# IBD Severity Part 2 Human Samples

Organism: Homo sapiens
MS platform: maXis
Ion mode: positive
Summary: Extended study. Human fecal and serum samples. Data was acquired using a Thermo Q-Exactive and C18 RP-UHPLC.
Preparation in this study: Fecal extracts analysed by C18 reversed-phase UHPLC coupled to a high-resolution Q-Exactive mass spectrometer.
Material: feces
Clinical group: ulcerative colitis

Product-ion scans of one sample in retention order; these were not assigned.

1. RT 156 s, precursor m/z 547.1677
87.0411 | 6
97.0287 | 7
144.9880 | 5
159.1148 | 6
211.0350 | 6
213.1156 | 7
229.0729 | 6
240.0704 | 7
256.0574 | 5
321.0872 | 6
330.1100 | 11
331.0741 | 10
336.0797 | 6
337.0854 | 7
339.0979 | 8
349.0824 | 58
350.0882 | 10
351.0776 | 6
355.0772 | 10
367.0964 | 100
368.0951 | 23
379.0992 | 10
385.1055 | 27
391.0869 | 7
396.0962 | 6
397.1064 | 6
399.0792 | 9
415.6642 | 7
423.1402 | 5
427.1101 | 7
511.1318 | 14
529.1440 | 20

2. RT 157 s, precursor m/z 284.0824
92.0496 | 6
120.0445 | 47
121.0457 | 3
135.0310 | 4
148.0396 | 100
149.0428 | 9
153.0407 | 4
166.0499 | 27
167.0550 | 4
194.0452 | 3
239.0802 | 5
267.0766 | 5

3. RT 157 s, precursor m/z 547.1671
70.0663 | 4
85.0285 | 6
99.0447 | 5
127.0400 | 10
145.0510 | 4
262.0692 | 4
321.0907 | 5
331.0771 | 15
332.0841 | 5
337.0828 | 7
339.0955 | 8
343.0701 | 5
349.0828 | 67
350.0832 | 15
350.1181 | 10
351.0938 | 6
354.0878 | 4
355.0817 | 5
361.0778 | 4
367.0932 | 100
368.0959 | 26
369.0977 | 6
373.0864 | 9
379.0960 | 11
385.1030 | 35
386.1059 | 7
387.1148 | 4
391.0906 | 15
397.1009 | 8
409.1020 | 17
410.1370 | 4
427.0989 | 6
511.1302 | 7
517.1469 | 5
529.1498 | 24
530.1570 | 9

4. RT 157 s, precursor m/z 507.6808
111.0434 | 5
154.0555 | 5
240.0690 | 10
249.0829 | 14
250.0868 | 5
266.0323 | 5
269.0948 | 5
280.0773 | 6
291.0919 | 7
296.0823 | 6
297.0659 | 6
298.0972 | 9
300.0939 | 27
316.1077 | 11
321.1008 | 8
329.1326 | 6
350.1231 | 41
351.1215 | 7
359.1174 | 6
360.1253 | 5
363.0957 | 5
371.1299 | 6
395.1212 | 5
410.1426 | 100
411.1507 | 8
431.1483 | 7
494.1298 | 5

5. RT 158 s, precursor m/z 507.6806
87.0999 | 6
103.0390 | 5
154.0506 | 6
164.0352 | 6
168.0583 | 7
174.0767 | 7
196.0610 | 7
201.1212 | 5
215.1429 | 6
220.0592 | 6
240.0739 | 19
249.0769 | 13
257.0432 | 5
262.0766 | 10
277.0730 | 6
280.0865 | 8
282.1187 | 7
287.0828 | 5
298.0886 | 5
300.0999 | 33
301.0968 | 7
321.0969 | 8
329.1219 | 11
333.0840 | 5
350.1230 | 76
351.1286 | 17
357.1093 | 5
363.0863 | 5
394.1660 | 8
401.1378 | 9
410.1436 | 100
411.1428 | 5
429.5153 | 5
431.1528 | 18
487.1577 | 6
490.1291 | 6

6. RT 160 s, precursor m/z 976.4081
85.0274 | 4
97.0282 | 5
143.0704 | 23
154.0521 | 9
185.0814 | 7
196.0595 | 8
203.0925 | 10
220.0623 | 5
221.1020 | 10
279.1406 | 5
280.0791 | 9
298.0929 | 34
299.0949 | 4
316.1030 | 100
317.1055 | 14
441.1977 | 4
478.1549 | 6
518.1857 | 7
519.1870 | 4
536.1954 | 11
537.2014 | 5
756.3012 | 3

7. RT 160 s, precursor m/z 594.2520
85.0289 | 11
97.0276 | 19
103.0351 | 5
113.0603 | 15
127.0381 | 4
136.0384 | 12
143.0702 | 33
148.0347 | 5
154.0497 | 31
155.0691 | 12
160.0392 | 7
166.0498 | 17
167.0792 | 4
178.0487 | 16
179.0906 | 4
185.0817 | 18
196.0604 | 47
202.0505 | 8
208.0609 | 14
220.0583 | 11
232.0598 | 6
244.0571 | 5
248.1130 | 4
262.0677 | 16
263.0750 | 4
280.0808 | 24
281.0844 | 6
298.0918 | 100
298.1356 | 4
299.0681 | 3
299.0964 | 15
300.0936 | 4
316.1024 | 60
350.0497 | 3
401.0449 | 4
562.1093 | 4

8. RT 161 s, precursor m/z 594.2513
85.0287 | 17
97.0284 | 12
99.0443 | 9
103.0385 | 5
113.0597 | 16
127.0408 | 3
136.0386 | 6
143.0692 | 27
144.0743 | 3
145.0486 | 6
154.0501 | 42
155.0707 | 9
160.0400 | 7
166.0486 | 26
178.0482 | 13
185.0806 | 11
190.0518 | 5
196.0607 | 44
197.0612 | 11
198.0601 | 3
202.0517 | 4
206.0454 | 5
208.0594 | 5
213.1190 | 4
220.0620 | 6
232.0617 | 3
234.0767 | 4
244.0597 | 6
262.0727 | 14
263.0741 | 4
280.0819 | 24
281.0851 | 8
298.0923 | 100
299.0968 | 12
316.1023 | 47
317.1101 | 12

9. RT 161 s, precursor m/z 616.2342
261.1282 | 5
302.1302 | 5
319.1355 | 11
350.1240 | 10
351.1187 | 5
353.9747 | 5
362.1447 | 6
410.1368 | 6
421.1664 | 100
422.1701 | 14
451.1606 | 6
455.9906 | 5
475.9900 | 6
540.0052 | 16
578.1777 | 6
598.2142 | 9

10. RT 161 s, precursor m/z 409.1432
70.0659 | 12
84.0804 | 11
103.0551 | 9
136.0379 | 9
171.0929 | 6
186.0648 | 6
193.0682 | 7
211.0672 | 9
243.0779 | 7
253.1116 | 6
255.0885 | 10
257.1021 | 16
278.1086 | 6
301.0917 | 100
302.0970 | 20
303.1000 | 14
307.1192 | 7
319.1045 | 9
343.1434 | 10
391.1259 | 85
392.1295 | 36
393.1333 | 6

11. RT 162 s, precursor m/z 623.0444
289.9406 | 4
290.9264 | 4
311.9475 | 4
331.9528 | 6
353.9548 | 4
393.9711 | 16
413.9772 | 15
415.9730 | 11
455.9875 | 20
475.9940 | 18
477.9901 | 40
540.0067 | 100
541.0093 | 8
558.0175 | 35

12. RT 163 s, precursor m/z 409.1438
187.0547 | 5
212.0455 | 3
255.0852 | 6
257.1022 | 9
258.1070 | 4
273.0988 | 5
295.1219 | 3
301.0926 | 82
302.0966 | 12
319.1046 | 9
320.1160 | 3
325.1360 | 7
343.1456 | 9
373.1148 | 4
391.1245 | 100
392.1263 | 17
393.1295 | 6
409.1380 | 20

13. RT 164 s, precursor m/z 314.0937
92.0499 | 6
120.0443 | 32
148.0393 | 100
149.0432 | 9
166.0499 | 31
167.0525 | 3

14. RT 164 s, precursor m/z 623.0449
331.9562 | 8
393.9705 | 16
413.9775 | 8
415.9695 | 14
455.9837 | 19
475.9968 | 14
477.9898 | 41
540.0068 | 100
541.0093 | 14
558.0154 | 26

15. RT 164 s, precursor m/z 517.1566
84.0836 | 5
140.0713 | 4
196.0577 | 4
225.0989 | 4
240.0854 | 19
295.1221 | 4
303.0751 | 8
304.0875 | 7
309.1707 | 5
321.0897 | 4
331.0715 | 9
332.0737 | 6
337.0772 | 6
339.0985 | 6
349.0833 | 54
350.0916 | 11
367.0915 | 100
368.0973 | 25
369.0985 | 7
373.0842 | 9
379.0908 | 6
385.1035 | 44
386.1075 | 7
391.0895 | 11
394.1096 | 5
397.0991 | 10
409.1054 | 20
415.0947 | 4
433.0013 | 4
451.1064 | 6
466.1488 | 4
481.1110 | 9
499.1331 | 26
500.1378 | 9
506.7077 | 4

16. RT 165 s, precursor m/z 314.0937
92.0496 | 6
120.0442 | 35
121.0472 | 3
135.0312 | 3
148.0390 | 100
149.0422 | 7
166.0497 | 34

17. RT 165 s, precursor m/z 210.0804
79.0562 | 3
80.0497 | 77
81.0519 | 8
82.0656 | 3
84.9584 | 8
92.0495 | 5
108.0447 | 100
109.0261 | 9
109.0477 | 8
136.0387 | 94
136.0732 | 6
137.0417 | 5
154.0505 | 3
164.0701 | 3
192.0611 | 8

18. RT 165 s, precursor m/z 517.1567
73.0299 | 4
97.0282 | 3
201.1234 | 3
232.0635 | 4
240.0889 | 4
321.0918 | 4
331.0685 | 13
332.0722 | 3
339.0967 | 4
346.1250 | 3
349.0807 | 68
350.0871 | 11
354.0825 | 4
355.0829 | 3
361.0828 | 6
364.1005 | 3
367.0923 | 100
368.0969 | 25
373.0803 | 6
379.0939 | 3
385.1017 | 47
386.1106 | 8
391.0908 | 11
409.1018 | 12
439.1385 | 3
445.1099 | 4
451.1095 | 5
452.1145 | 4
481.1202 | 9
487.1442 | 3
499.1358 | 33

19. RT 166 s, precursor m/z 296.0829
84.9594 | 5
92.0482 | 10
106.0307 | 4
120.0444 | 100
121.0483 | 12
122.0607 | 5
130.0181 | 5
130.9798 | 10
136.0403 | 5
148.0361 | 10
148.0780 | 4
148.9953 | 6
161.9857 | 5
162.0554 | 5
166.0533 | 4
167.0553 | 6
179.9991 | 5
186.0223 | 6
194.0472 | 7
204.0338 | 8
205.0380 | 6
210.0508 | 6
222.0437 | 17
240.0554 | 35
281.0905 | 6

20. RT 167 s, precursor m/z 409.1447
120.0819 | 7
136.0397 | 4
146.0252 | 5
164.0788 | 6
166.0536 | 3
166.0918 | 4
178.0498 | 4
187.0483 | 7
202.0627 | 4
212.1045 | 3
229.0647 | 3
239.1457 | 3
247.0717 | 4
255.0876 | 5
257.1118 | 3
260.0660 | 5
271.1857 | 3
274.0750 | 3
275.0827 | 4
281.0238 | 5
291.1006 | 4
301.0947 | 35
302.0961 | 10
319.0749 | 4
339.2199 | 4
348.1008 | 3
375.0630 | 100
376.0653 | 15
390.2306 | 3
391.0834 | 4
391.1249 | 74
392.1328 | 6
393.0760 | 38
393.1277 | 4
394.0697 | 5
407.1867 | 4

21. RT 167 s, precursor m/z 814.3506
127.0392 | 10
136.0418 | 8
143.0714 | 47
144.0759 | 7
154.0501 | 30
178.0475 | 7
185.0814 | 18
220.0582 | 10
262.0714 | 11
279.1458 | 5
280.0850 | 19
280.1433 | 5
282.0849 | 6
298.0927 | 57
299.0971 | 24
316.1027 | 100
317.1034 | 8
322.1472 | 6
458.7462 | 6
478.1549 | 5
537.1895 | 8
814.3398 | 8

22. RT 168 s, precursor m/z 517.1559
73.0286 | 7
244.0612 | 4
262.0737 | 3
321.0898 | 4
331.0732 | 21
332.0747 | 3
337.0830 | 4
346.0917 | 4
349.0822 | 62
350.0868 | 14
354.0853 | 4
361.0841 | 4
367.0930 | 100
368.0956 | 15
369.0966 | 4
373.0850 | 10
379.0924 | 5
385.1020 | 36
386.1072 | 9
391.0945 | 10
409.1029 | 4
463.1172 | 4
481.1224 | 5
487.1288 | 3
499.1344 | 24
500.1407 | 4

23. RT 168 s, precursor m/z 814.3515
113.0603 | 4
143.0701 | 30
144.0727 | 4
154.0489 | 13
167.0714 | 4
185.0810 | 11
203.0916 | 5
220.0592 | 6
232.0604 | 6
262.0685 | 4
267.1341 | 4
279.1459 | 7
280.0810 | 11
298.0951 | 55
300.0998 | 3
316.1025 | 100
317.1078 | 8
318.1060 | 4
399.1389 | 3
720.2587 | 3

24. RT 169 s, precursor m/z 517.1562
73.0288 | 10
115.0412 | 6
244.0561 | 4
303.0831 | 4
305.0922 | 3
321.0872 | 5
322.0914 | 4
331.0707 | 20
332.0782 | 4
337.0807 | 3
349.0824 | 77
350.0849 | 16
355.0861 | 5
361.0822 | 3
367.0929 | 100
368.0960 | 25
369.0936 | 4
373.0835 | 8
379.0949 | 5
384.0882 | 4
385.1026 | 43
386.1066 | 9
391.0916 | 13
397.1045 | 3
409.1034 | 9
481.1244 | 9
499.1347 | 13
500.1381 | 3

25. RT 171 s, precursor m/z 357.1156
165.0554 | 4
265.0621 | 7
277.0975 | 27
278.1007 | 4
293.0919 | 24
294.0955 | 7
311.1024 | 3
321.0869 | 100
322.0910 | 22
339.0973 | 28
340.1010 | 3

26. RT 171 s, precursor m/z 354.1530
196.0390 | 4
237.1042 | 3
265.0605 | 7
277.0974 | 24
293.0926 | 23
311.1006 | 4
321.0867 | 100
322.0916 | 11
339.0974 | 32
340.1000 | 3

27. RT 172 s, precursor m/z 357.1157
237.1027 | 4
265.0610 | 11
265.0980 | 3
277.0983 | 26
278.1006 | 5
293.0923 | 28
294.0938 | 5
311.1039 | 4
321.0870 | 100
322.0899 | 19
323.0915 | 3
339.0972 | 27
340.1011 | 5

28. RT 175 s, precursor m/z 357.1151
79.0385 | 3
90.9800 | 4
107.0495 | 4
120.0803 | 5
121.0646 | 4
136.0409 | 16
140.0730 | 4
154.0505 | 27
155.0487 | 3
155.1150 | 4
178.0531 | 11
178.0874 | 6
181.0775 | 4
190.0495 | 5
223.0294 | 3
224.0329 | 4
235.0722 | 3
241.0320 | 5
265.0598 | 6
265.1004 | 5
277.0960 | 14
293.0933 | 21
294.0649 | 6
321.0865 | 100
322.0892 | 30
323.0998 | 6
339.0954 | 37
340.1018 | 4
341.1154 | 3

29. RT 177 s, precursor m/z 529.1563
70.0653 | 12
86.0958 | 8
116.0729 | 6
165.0590 | 6
172.9878 | 6
173.0734 | 6
178.0513 | 9
195.1023 | 6
202.0466 | 6
211.0587 | 7
214.0500 | 7
228.0672 | 7
230.0827 | 6
261.0870 | 5
317.0895 | 9
323.1612 | 9
335.1042 | 6
345.0860 | 74
346.0951 | 14
359.1006 | 10
363.0975 | 100
364.1000 | 27
373.0893 | 6
375.0974 | 6
378.1207 | 6
381.1078 | 33
382.1086 | 14
391.0890 | 14
403.0914 | 13
407.0927 | 8
409.1021 | 11
421.1115 | 7
493.1274 | 35
495.1365 | 8
511.1360 | 70
512.1398 | 26

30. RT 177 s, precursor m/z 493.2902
84.0810 | 5
86.0951 | 7
98.0958 | 13
112.1131 | 6
116.0695 | 15
120.0519 | 6
120.0779 | 8
124.0813 | 6
146.0368 | 7
155.1186 | 18
179.0427 | 6
186.1180 | 5
229.2010 | 14
251.0715 | 26
253.0845 | 7
265.0861 | 65
266.0865 | 22
322.1566 | 5
325.1614 | 6
327.0948 | 7
340.1270 | 6
341.1587 | 6
344.1248 | 5
351.0572 | 6
360.1544 | 5
365.1833 | 5
366.0517 | 6
420.2036 | 7
460.1267 | 6
461.1028 | 15
464.2553 | 10
475.1814 | 5
477.0959 | 13
478.0930 | 6
479.1131 | 16
493.2841 | 100

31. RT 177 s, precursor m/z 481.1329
86.0604 | 6
129.0665 | 5
148.0411 | 6
166.0519 | 5
181.0492 | 5
199.0718 | 4
225.0109 | 5
249.0820 | 5
268.0910 | 5
298.0932 | 5
316.1245 | 4
335.0621 | 5
339.0977 | 5
347.0535 | 5
367.0961 | 5
443.0865 | 8
445.1017 | 100
446.1071 | 19
447.1259 | 4
459.9641 | 4
462.0919 | 6
463.1127 | 58
464.1150 | 14

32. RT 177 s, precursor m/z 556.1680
113.0580 | 5
128.0443 | 5
155.0452 | 7
156.0764 | 7
180.0638 | 14
181.0618 | 7
204.0689 | 11
222.0737 | 25
223.0803 | 6
240.0863 | 100
241.0923 | 24
245.1199 | 7
250.0700 | 7
252.0864 | 10
281.0540 | 8
299.0668 | 30
300.0694 | 6
317.0764 | 65
318.0761 | 10
393.0888 | 6
399.0780 | 6
403.0986 | 6
416.1802 | 5
536.1275 | 5
538.1573 | 6

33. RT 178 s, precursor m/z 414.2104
108.0437 | 4
123.0679 | 5
124.0758 | 14
132.0456 | 11
134.0240 | 5
138.0911 | 56
139.0959 | 7
160.0390 | 9
168.0665 | 8
200.0699 | 28
201.0716 | 3
213.1010 | 4
214.0858 | 3
227.1167 | 5
255.1134 | 52
256.1141 | 12
257.0966 | 4
259.1051 | 4
260.0919 | 34
261.0927 | 7
273.1236 | 100
274.1241 | 16
277.1185 | 12
289.0569 | 5
377.0751 | 30
378.0794 | 6
395.0868 | 14
396.0870 | 3

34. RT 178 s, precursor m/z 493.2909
91.0550 | 5
98.0959 | 12
100.0774 | 5
112.1115 | 5
113.0685 | 6
116.0702 | 4
119.0481 | 12
120.0559 | 8
129.1374 | 11
146.0365 | 6
155.1168 | 38
179.0429 | 4
203.0935 | 4
212.1768 | 5
214.1886 | 10
229.2027 | 22
230.2047 | 6
251.0708 | 28
253.0855 | 6
265.0851 | 100
266.0867 | 15
269.0756 | 4
322.1412 | 11
323.1428 | 5
325.0790 | 4
347.1450 | 5
348.1608 | 6
377.1869 | 4
419.2006 | 6
450.2415 | 5
460.1150 | 4
461.1035 | 4
464.2527 | 6
465.2549 | 6
476.2554 | 4
479.1062 | 5

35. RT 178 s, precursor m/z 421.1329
97.0284 | 6
120.0818 | 5
121.0533 | 4
135.0287 | 4
136.0441 | 8
136.0738 | 7
146.0265 | 5
148.0392 | 11
153.0464 | 4
154.0453 | 5
157.0620 | 5
162.0544 | 52
163.0544 | 6
164.0340 | 12
180.0650 | 41
181.0668 | 8
186.0569 | 13
187.0578 | 4
191.0555 | 4
204.0669 | 60
205.0709 | 9
222.0748 | 69
223.0773 | 7
240.0878 | 100
241.0903 | 12
242.0889 | 4
341.0296 | 5

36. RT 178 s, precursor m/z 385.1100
70.0673 | 7
110.0715 | 8
130.0663 | 5
134.0252 | 16
136.0951 | 4
137.0583 | 12
162.0546 | 10
166.0869 | 7
170.0284 | 5
170.0613 | 5
180.9671 | 4
197.1378 | 4
198.0566 | 14
199.0581 | 7
212.0663 | 6
216.0296 | 9
256.9948 | 5
275.0902 | 10
293.1512 | 4
308.0727 | 5
319.0737 | 11
331.0696 | 6
337.0954 | 5
349.0813 | 100
350.0842 | 17
351.0647 | 8
355.0897 | 5
367.0934 | 47
368.0938 | 17
385.1058 | 8

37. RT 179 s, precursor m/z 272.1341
91.0544 | 10
119.0491 | 7
134.0981 | 29
135.1022 | 8
136.9220 | 6
155.0703 | 6
168.0831 | 6
182.0947 | 6
183.1033 | 19
192.0828 | 5
194.0945 | 25
195.1115 | 7
198.0899 | 7
210.1291 | 61
212.0995 | 10
213.0965 | 8
226.1242 | 29
254.1190 | 100
255.1227 | 11
272.1307 | 12

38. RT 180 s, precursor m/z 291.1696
72.0802 | 19
97.0781 | 5
98.0601 | 45
99.0660 | 4
114.1016 | 32
115.0861 | 11
119.0473 | 4
131.1284 | 100
135.0310 | 12
153.0427 | 5
157.1076 | 52
158.1103 | 6
175.0399 | 6
176.1067 | 10
189.0805 | 4
201.0524 | 9
201.1230 | 5
207.0805 | 7
212.1009 | 5
217.0499 | 6
218.0690 | 4
235.0753 | 21
244.0610 | 5
249.0955 | 5
252.0790 | 6
253.0824 | 5
263.0692 | 19
264.0699 | 6
265.0803 | 6
267.1045 | 23
277.0845 | 16
278.0596 | 45
279.0596 | 12
280.0693 | 4
289.0427 | 13
289.1197 | 5

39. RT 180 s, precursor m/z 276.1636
60.0564 | 4
72.0786 | 9
97.0784 | 3
98.0593 | 23
114.1019 | 21
120.0801 | 10
131.1299 | 59
157.1091 | 35
158.1132 | 3
171.0439 | 8
176.0328 | 3
178.0499 | 3
190.0784 | 4
191.0860 | 4
197.0992 | 3
207.0801 | 5
208.0829 | 7
211.0961 | 4
218.0641 | 5
219.0801 | 22
223.0738 | 5
235.0752 | 25
236.0793 | 5
237.0925 | 22
238.0898 | 3
247.0753 | 16
258.1125 | 3
263.0710 | 68
264.0761 | 13
265.0856 | 100
266.0922 | 10

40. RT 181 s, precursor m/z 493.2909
84.0810 | 4
98.0961 | 10
100.0762 | 7
112.1123 | 6
119.0491 | 20
120.0566 | 14
129.1380 | 8
155.1176 | 42
156.1207 | 3
212.1767 | 6
214.1903 | 7
229.2020 | 27
230.2054 | 4
251.0705 | 37
252.0735 | 5
253.0845 | 7
265.0864 | 100
266.0901 | 25
269.0823 | 8
322.1447 | 9
348.1585 | 7
366.1717 | 3
419.1964 | 11
450.2430 | 7
464.2498 | 14
465.2572 | 3
476.2518 | 8
